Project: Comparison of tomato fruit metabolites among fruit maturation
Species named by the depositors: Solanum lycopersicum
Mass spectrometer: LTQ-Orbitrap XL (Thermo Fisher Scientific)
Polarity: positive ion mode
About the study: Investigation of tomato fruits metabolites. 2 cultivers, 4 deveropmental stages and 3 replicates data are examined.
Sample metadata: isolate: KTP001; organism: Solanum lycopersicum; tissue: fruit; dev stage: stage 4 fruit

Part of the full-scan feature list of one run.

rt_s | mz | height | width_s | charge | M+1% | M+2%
873 | 550.213 | 8.6e5 | 13 | 1 | 22 | 3
882 | 102.091 | 1.3e6 | 9 | - | - | -
883 | 291.097 | 1.0e6 | 14 | 1 | 15 | -
887 | 102.091 | 1.4e6 | 16 | - | - | -
889 | 171.149 | 3.9e5 | 95 | - | - | -
896 | 420.223 | 4.4e5 | 22 | 1 | 19 | -
896 | 225.148 | 4.2e5 | 13 | 1 | 16 | -
896 | 258.170 | 3.6e5 | 22 | 1 | 15 | -
898 | 189.127 | 1.0e6 | 13 | 1 | 13 | -
898 | 490.228 | 8.3e5 | 13 | 1 | 25 | 2
911 | 473.202 | 1.3e6 | 13 | 1 | 22 | 3
922 | 268.202 | 7.5e5 | 14 | 1 | 16 | -
927 | 102.091 | 1.4e6 | 38 | - | - | -
927 | 127.039 | 3.2e5 | 279 | - | - | -
932 | 354.176 | 1.1e6 | 16 | 1 | 15 | -
938 | 314.139 | 4.3e5 | 15 | 1 | 18 | -
941 | 102.091 | 1.5e6 | 13 | - | - | -
967 | 102.091 | 1.5e6 | 31 | - | - | -
967 | 268.202 | 1.1e6 | 14 | 1 | 16 | -
972 | 506.223 | 3.5e5 | 12 | 1 | 25 | -
985 | 102.091 | 1.4e6 | 22 | - | - | -
996 | 695.365 | 8.3e5 | 9 | 1 | 36 | 8
998 | 743.203 | 2.5e6 | 11 | 1 | 36 | 9
999 | 611.161 | 5.0e5 | 11 | 1 | 28 | 5
1007 | 102.091 | 1.5e6 | 13 | - | - | -
1012 | 400.244 | 4.1e5 | 13 | 1 | 21 | -
1022 | 102.091 | 1.4e6 | 7 | - | - | -
1029 | 102.091 | 1.5e6 | 28 | - | - | -
1031 | 388.160 | 5.6e5 | 13 | 1 | 18 | -
1033 | 158.003 | 3.2e5 | 459 | - | - | -
1035 | 102.091 | 1.5e6 | 18 | - | - | -
1038 | 772.448 | 9.1e5 | 11 | 1 | 39 | 10
1038 | 623.315 | 3.9e5 | 11 | 2 | 55 | -
1038 | 295.102 | 3.7e5 | 11 | 1 | 11 | -
1051 | 599.197 | 7.2e5 | 11 | 1 | 32 | 5
1055 | 611.161 | 3.5e6 | 10 | 1 | 30 | 5
1064 | 102.091 | 1.3e6 | 9 | - | - | -
1064 | 312.123 | 3.7e5 | 13 | 1 | 23 | -
1073 | 102.091 | 1.3e6 | 31 | - | - | -
1079 | 476.191 | 3.9e5 | 13 | 1 | 32 | -
1079 | 314.139 | 3.2e5 | 11 | 1 | 20 | -
1082 | 102.091 | 1.4e6 | 13 | - | - | -
1097 | 102.091 | 1.5e6 | 7 | - | - | -
1103 | 102.091 | 1.4e6 | 13 | - | - | -
1119 | 102.091 | 1.4e6 | 20 | - | - | -
1127 | 171.149 | 4.0e5 | 281 | - | - | -
1134 | 102.091 | 1.5e6 | 49 | - | - | -
1141 | 814.458 | 8.0e5 | 11 | 1 | 46 | 14
1141 | 295.102 | 4.1e5 | 11 | 1 | 9 | -
1157 | 790.458 | 8.4e5 | 11 | 1 | 41 | 10
1157 | 632.320 | 4.7e5 | 11 | 2 | 65 | -
1181 | 102.091 | 1.4e6 | 13 | - | - | -
1181 | 284.128 | 3.8e5 | 13 | 1 | 16 | -
1185 | 102.091 | 1.5e6 | 11 | - | - | -
1196 | 102.091 | 1.4e6 | 16 | - | - | -
1203 | 841.350 | 1.8e6 | 12 | 1 | 48 | 10
1203 | 102.091 | 1.4e6 | 14 | - | - | -
1203 | 679.298 | 4.4e5 | 9 | 1 | 32 | 10
1213 | 102.091 | 1.4e6 | 19 | - | - | -
1226 | 102.091 | 1.3e6 | 13 | - | - | -
1232 | 102.091 | 1.4e6 | 13 | - | - | -
1245 | 314.139 | 3.2e5 | 15 | 1 | 21 | -
1249 | 976.511 | 3.5e5 | 9 | 1 | 53 | 12
1251 | 102.091 | 1.4e6 | 17 | - | - | -
1251 | 812.443 | 6.2e5 | 11 | 1 | 47 | -
1251 | 295.102 | 5.3e5 | 11 | 1 | 11 | -
1260 | 457.207 | 6.1e5 | 13 | 1 | 22 | 2
1262 | 102.091 | 1.3e6 | 8 | - | - | -
1275 | 832.469 | 1.2e6 | 9 | 1 | 41 | 11
1275 | 653.325 | 9.1e5 | 9 | 2 | 63 | -
1275 | 916.490 | 3.6e5 | 10 | 1 | 53 | 15
1275 | 670.416 | 3.4e5 | 9 | 1 | 35 | -
1276 | 102.091 | 1.3e6 | 19 | - | - | -
1276 | 841.351 | 4.9e5 | 8 | 1 | 41 | 13
1280 | 644.320 | 5.6e6 | 13 | 2 | 65 | -
1280 | 1270.607 | 1.4e6 | 11 | 1 | 69 | 26
1280 | 1271.108 | 3.3e5 | 8 | - | - | -
1281 | 814.458 | 1.6e7 | 11 | 1 | 46 | 12
1281 | 295.102 | 6.2e6 | 13 | 1 | 11 | 2
1281 | 652.405 | 3.5e6 | 13 | 1 | 38 | 8
1281 | 325.113 | 2.6e6 | 13 | 1 | 13 | 2
1281 | 457.155 | 2.4e6 | 13 | 1 | 19 | 3
1281 | 163.060 | 8.7e5 | 13 | 1 | 6 | -
1281 | 259.081 | 4.6e5 | 11 | 1 | 12 | -
1281 | 554.780 | 4.1e5 | 11 | 2 | 64 | -
1281 | 127.039 | 3.4e5 | 63 | - | - | -
1281 | 576.389 | 3.4e5 | 10 | 1 | 29 | -
1281 | 487.166 | 3.2e5 | 13 | 1 | 18 | -
1281 | 241.071 | 3.1e5 | 13 | 1 | 14 | -
1284 | 102.091 | 1.3e6 | 16 | - | - | -
1284 | 439.196 | 3.9e5 | 11 | 1 | 25 | -
1286 | 457.207 | 1.5e6 | 13 | 1 | 21 | 2
1293 | 594.400 | 2.0e6 | 12 | 1 | 36 | 5
1293 | 534.291 | 6.6e5 | 10 | 2 | 63 | -
1293 | 432.347 | 4.6e5 | 12 | 1 | 28 | -
1300 | 102.091 | 1.3e6 | 9 | - | - | -
1303 | 102.091 | 1.5e6 | 10 | - | - | -
1317 | 102.091 | 1.3e6 | 6 | - | - | -
1319 | 594.400 | 3.5e6 | 12 | 1 | 36 | 6
1319 | 432.347 | 1.5e6 | 12 | 1 | 31 | 4
1319 | 325.113 | 1.2e6 | 12 | 1 | 12 | 2
1320 | 918.505 | 1.8e7 | 10 | 1 | 49 | 15
1320 | 102.056 | 1.2e6 | 10 | - | - | -
1320 | 163.060 | 6.8e5 | 12 | 1 | 7 | -
1320 | 756.453 | 3.8e5 | 10 | 1 | 49 | 10
1321 | 102.091 | 1.5e6 | 6 | - | - | -
1321 | 102.168 | 5.9e5 | 10 | - | - | -
1335 | 284.128 | 5.2e5 | 13 | 1 | 18 | -
1337 | 102.091 | 1.4e6 | 20 | - | - | -
1337 | 610.395 | 6.8e5 | 11 | 1 | 35 | 7
1357 | 102.091 | 1.5e6 | 13 | - | - | -
1381 | 102.091 | 1.5e6 | 9 | - | - | -
1381 | 652.406 | 4.1e5 | 10 | 1 | 37 | 8
1385 | 679.297 | 2.7e6 | 10 | 1 | 37 | 8
1395 | 314.139 | 1.7e6 | 14 | 1 | 21 | 2
1395 | 102.091 | 1.4e6 | 13 | - | - | -
1407 | 102.091 | 1.4e6 | 16 | - | - | -
1409 | 394.207 | 3.2e5 | 17 | 1 | 18 | -
1416 | 102.091 | 1.4e6 | 9 | - | - | -
1422 | 102.091 | 1.4e6 | 28 | - | - | -
1450 | 102.091 | 1.4e6 | 9 | - | - | -
1455 | 289.071 | 5.1e5 | 13 | 1 | 16 | -
1457 | 102.091 | 1.6e6 | 15 | 1 | 7 | -
1472 | 102.091 | 1.3e6 | 11 | - | - | -
1479 | 102.091 | 1.6e6 | 26 | - | - | -
1490 | 102.091 | 1.4e6 | 22 | - | - | -
1509 | 102.091 | 1.4e6 | 9 | - | - | -
1518 | 102.091 | 1.4e6 | 11 | - | - | -
1524 | 102.091 | 1.5e6 | 22 | - | - | -
1528 | 102.091 | 1.3e6 | 11 | - | - | -
1533 | 102.091 | 1.6e6 | 9 | - | - | -
1537 | 102.091 | 1.5e6 | 7 | - | - | -
1561 | 526.293 | 5.3e5 | 12 | 2 | 55 | -
1562 | 578.405 | 2.1e6 | 12 | 1 | 37 | 6
1562 | 1034.553 | 1.2e6 | 10 | 1 | 59 | 16
1562 | 295.102 | 6.6e5 | 12 | 1 | 14 | -
1562 | 416.352 | 3.6e5 | 12 | 1 | 24 | -
1562 | 195.088 | 3.4e5 | 137 | - | - | -
1565 | 579.389 | 1.3e6 | 11 | 1 | 37 | 6
1565 | 325.113 | 8.5e5 | 13 | 1 | 15 | -
1565 | 163.060 | 4.5e5 | 15 | 1 | 6 | -
1567 | 1065.547 | 1.0e7 | 11 | 1 | 56 | 18
1567 | 741.442 | 3.2e6 | 11 | 1 | 40 | 10
1567 | 118.395 | 6.9e5 | 11 | - | - | -
1567 | 1074.061 | 4.5e5 | 10 | 2 | 110 | -
1567 | 903.496 | 4.4e5 | 11 | 1 | 40 | 14
1567 | 1101.087 | 3.9e5 | 10 | 1 | 29 | -
1567 | 118.506 | 3.8e5 | 10 | - | - | -
1569 | 1100.585 | 1.9e6 | 13 | 1 | 55 | 18
1569 | 102.091 | 1.6e6 | 30 | - | - | -
1570 | 902.511 | 3.7e5 | 12 | - | - | -
1576 | 102.091 | 1.5e6 | 10 | - | - | -
1605 | 102.091 | 1.4e6 | 9 | - | - | -
1621 | 102.091 | 1.6e6 | 18 | - | - | -
1644 | 102.091 | 1.4e6 | 11 | - | - | -
1653 | 102.091 | 1.4e6 | 11 | - | - | -
1656 | 273.076 | 1.8e7 | 15 | 1 | 17 | 1
1672 | 102.091 | 1.5e6 | 20 | - | - | -
1683 | 102.091 | 1.3e6 | 8 | - | - | -
1691 | 102.091 | 1.5e6 | 54 | - | - | -
1738 | 102.091 | 1.4e6 | 9 | - | - | -
1767 | 102.091 | 1.5e6 | 28 | - | - | -
1776 | 244.191 | 4.4e5 | 15 | 1 | 13 | -
1778 | 226.180 | 3.8e5 | 15 | 1 | 17 | -
1782 | 158.003 | 3.3e5 | 477 | - | - | -
1789 | 765.550 | 4.5e5 | 9 | - | - | -
1789 | 765.349 | 4.0e5 | 9 | 1 | 19 | -
1789 | 765.750 | 3.9e5 | 7 | - | - | -
1789 | 810.415 | 3.3e5 | 17 | 2 | 73 | -
1793 | 102.091 | 1.6e6 | 28 | - | - | -
1811 | 102.091 | 1.5e6 | 24 | - | - | -
1815 | 249.206 | 1.4e6 | 25 | 1 | 14 | -
1824 | 102.091 | 1.5e6 | 7 | - | - | -
1824 | 236.184 | 6.4e5 | 1082 | - | - | -
1831 | 102.091 | 1.6e6 | 22 | - | - | -
1866 | 102.091 | 1.3e6 | 11 | - | - | -
1883 | 102.091 | 1.6e6 | 26 | - | - | -
1885 | 1093.237 | 3.8e5 | 9 | 2 | 82 | -
1886 | 1092.987 | 3.9e5 | 9 | 2 | 115 | -
1886 | 810.415 | 3.6e5 | 28 | 2 | 97 | -
1894 | 102.091 | 1.6e6 | 24 | - | - | -
1933 | 102.091 | 1.2e6 | 6 | - | - | -
1950 | 102.091 | 1.3e6 | 11 | - | - | -
1966 | 102.091 | 1.4e6 | 20 | - | - | -
1977 | 228.196 | 8.5e5 | 36 | 1 | 13 | -
1984 | 102.091 | 1.4e6 | 22 | - | - | -
2009 | 102.091 | 1.4e6 | 22 | - | - | -
2053 | 102.091 | 1.3e6 | 8 | - | - | -
2069 | 102.091 | 1.4e6 | 7 | - | - | -
2071 | 253.086 | 3.1e6 | 17 | 1 | 16 | 1
2078 | 102.091 | 1.3e6 | 7 | - | - | -
2085 | 102.091 | 1.2e6 | 9 | - | - | -
2092 | 102.091 | 1.4e6 | 27 | - | - | -
2100 | 102.091 | 1.4e6 | 15 | - | - | -
2130 | 102.091 | 1.4e6 | 31 | - | - | -
2133 | 432.238 | 1.3e6 | 18 | - | - | -
2133 | 404.207 | 5.4e5 | 16 | 1 | 24 | -
2137 | 387.180 | 1.3e6 | 16 | 1 | 21 | 3
2139 | 433.241 | 3.3e5 | 18 | 1 | 12 | -
2144 | 102.091 | 1.2e6 | 8 | - | - | -
